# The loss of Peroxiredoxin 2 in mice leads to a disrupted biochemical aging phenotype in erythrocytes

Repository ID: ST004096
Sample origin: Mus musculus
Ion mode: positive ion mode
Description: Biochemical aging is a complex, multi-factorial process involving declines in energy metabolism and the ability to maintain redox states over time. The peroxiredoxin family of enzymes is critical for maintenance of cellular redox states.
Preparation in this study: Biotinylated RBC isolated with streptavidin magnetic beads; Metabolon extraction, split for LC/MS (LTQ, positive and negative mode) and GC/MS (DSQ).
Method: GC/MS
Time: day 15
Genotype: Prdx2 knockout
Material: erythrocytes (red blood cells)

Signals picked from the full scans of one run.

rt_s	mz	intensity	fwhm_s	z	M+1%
319	78.1	2.8e5	1	-	-
323	188.2	2.8e5	2	-	-
323	241.2	3.6e5	1	-	-
325	206.3	2.7e5	1	-	-
325	147.1	1.7e6	1	1	15
325	221.1	1.6e6	1	1	26
325	248.1	5.5e5	1	-	-
325	336.1	4.2e5	1	-	-
325	72.2	4.0e5	2	-	-
325	146.1	3.2e5	1	-	-
325	171.1	2.8e5	1	-	-
325	73.0	4.7e6	1	1	10
325	225.1	6.3e5	1	1	19
325	151.1	4.0e5	1	-	-
327	70.1	5.1e5	2	-	-
327	126.1	1.5e6	2	1	10
327	71.1	7.1e5	2	-	-
327	56.1	5.1e5	2	-	-
327	99.1	4.8e5	2	-	-
328	84.1	4.4e5	2	-	-
334	221.1	2.2e6	1	1	22
334	248.1	5.3e5	1	-	-
334	226.2	3.5e5	1	-	-
334	224.2	2.7e5	1	-	-
334	73.0	4.2e6	1	1	8
334	225.1	1.1e6	1	-	-
334	147.1	8.6e5	2	-	-
338	73.0	4.9e6	2	1	10
338	147.1	2.3e6	1	-	-
338	192.1	6.4e5	1	1	23
338	77.0	5.4e5	2	1	8
338	148.1	5.4e5	1	-	-
338	174.1	5.4e5	1	1	17
338	151.1	4.9e5	1	-	-
338	103.1	4.3e5	1	1	14
338	146.3	3.0e5	1	-	-
338	100.1	2.7e5	1	-	-
338	72.0	3.9e5	1	-	-
342	100.1	7.5e5	1	1	10
347	72.4	3.3e5	1	-	-
